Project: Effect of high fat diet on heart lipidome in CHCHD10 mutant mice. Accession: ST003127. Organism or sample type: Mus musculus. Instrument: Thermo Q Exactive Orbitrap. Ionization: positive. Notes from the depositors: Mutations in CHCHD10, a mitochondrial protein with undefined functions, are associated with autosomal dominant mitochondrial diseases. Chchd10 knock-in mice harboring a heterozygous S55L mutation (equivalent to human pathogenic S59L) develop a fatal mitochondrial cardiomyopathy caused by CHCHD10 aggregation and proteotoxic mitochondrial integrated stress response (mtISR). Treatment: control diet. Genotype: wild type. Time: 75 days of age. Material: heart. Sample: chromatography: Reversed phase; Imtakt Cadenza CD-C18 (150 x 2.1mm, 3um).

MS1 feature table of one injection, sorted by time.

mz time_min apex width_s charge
319.2990 7.80 6.0e5 14 -
838.5572 7.80 5.4e5 16 1
310.3095 7.80 5.0e5 8 -
588.2579 7.80 4.9e5 13 1
1016.5487 7.80 4.9e5 10 1
856.5674 7.80 4.2e5 13 1
741.9542 7.80 3.9e5 8 2
838.5979 7.80 3.2e5 14 2
714.4686 7.80 3.1e5 9 1
336.3254 7.82 2.5e6 13 1
566.2754 7.82 6.9e5 12 1
1019.5570 7.82 4.8e5 10 -
421.2709 7.82 3.6e5 9 -
576.4008 7.82 3.3e5 9 1
676.4532 7.82 3.2e5 10 1
1008.1041 7.82 3.1e5 12 1
566.3810 7.84 8.6e5 9 1
1023.5717 7.84 7.4e5 12 -
1039.5389 7.84 3.5e5 9 -
876.7996 7.86 1.3e6 5 1
850.7840 7.86 9.0e5 5 1
902.8152 7.86 6.6e5 5 1
806.5679 7.86 6.5e5 5 1
848.7692 7.86 6.1e5 8 1
904.8299 7.86 5.8e5 5 1
874.7837 7.86 4.9e5 5 1
834.6004 7.86 4.6e5 5 -
810.6009 7.86 4.2e5 5 1
760.5832 7.86 4.1e5 5 1
782.5679 7.86 3.8e5 5 -
822.7521 7.86 3.3e5 5 1
508.3392 7.88 1.5e6 9 1
1029.5859 7.88 6.5e5 14 -
340.3934 7.88 3.2e5 11 -
496.4201 7.88 3.2e5 88 1
526.2872 7.90 3.4e6 18 1
326.3049 7.90 1.7e6 11 1
848.5102 7.90 3.8e5 7 1
626.4831 7.92 5.3e5 8 1
560.3680 7.92 5.1e5 8 1
862.5577 7.92 3.6e5 18 1
611.2652 7.92 3.5e5 11 1
538.3864 7.94 1.8e6 12 1
367.1943 7.94 5.3e5 8 1
389.1849 7.94 4.8e5 8 1
385.1668 7.94 4.1e5 8 1
442.2162 7.94 4.0e5 7 1
373.2110 7.96 1.5e6 10 1
435.1815 7.96 5.3e5 10 1
441.1985 7.96 3.2e5 10 -
954.6719 7.98 3.1e5 10 1
480.4050 8.00 4.4e5 13 1
530.3579 8.04 3.9e5 11 1
508.3765 8.06 4.4e6 10 1
651.3806 8.08 1.4e6 11 1
673.3624 8.08 4.0e5 12 1
910.6465 8.12 3.7e5 10 1
537.3333 8.23 1.2e6 9 1
515.3515 8.23 5.9e5 11 1
385.2879 8.23 3.7e5 11 1
379.2815 8.25 4.6e5 11 1
684.5256 8.25 3.3e5 10 1
441.2521 8.27 4.2e5 10 1
743.5599 8.27 4.1e5 11 1
339.2891 8.29 3.1e5 11 1
510.3916 8.31 2.2e6 11 1
282.2788 8.31 9.3e5 10 1
560.3682 8.31 6.8e5 12 1
866.6198 8.31 4.7e5 9 1
445.3988 8.31 4.5e5 8 1
771.6448 8.33 1.2e6 6 1
444.3791 8.33 5.5e5 11 1
487.4465 8.33 5.5e5 8 1
678.4699 8.33 5.3e5 12 1
424.2817 8.35 3.7e6 10 1
430.3634 8.35 2.3e6 8 1
270.2423 8.35 2.1e6 7 1
271.2263 8.35 1.3e6 10 1
362.3024 8.35 1.2e6 10 1
266.1722 8.35 9.0e5 10 1
406.2922 8.35 8.8e5 10 1
793.6267 8.35 8.4e5 7 1
473.4308 8.35 6.1e5 8 1
368.3154 8.35 5.1e5 10 1
250.1773 8.35 4.9e5 10 1
930.4245 8.37 3.8e6 10 1
563.3483 8.37 3.5e6 10 1
986.4870 8.37 3.2e6 10 1
541.3664 8.37 2.2e6 10 1
972.4716 8.37 2.0e6 10 1
411.3033 8.37 1.3e6 10 1
958.4559 8.37 5.3e5 10 1
579.3221 8.37 5.2e5 8 1
444.3307 8.37 4.5e5 10 1
523.3565 8.37 4.1e5 11 -
929.4055 8.37 3.5e5 10 -
907.3483 8.39 3.5e6 10 1
923.3222 8.39 1.0e6 10 1
411.1812 8.39 6.1e5 10 1
361.1666 8.39 5.9e5 10 1
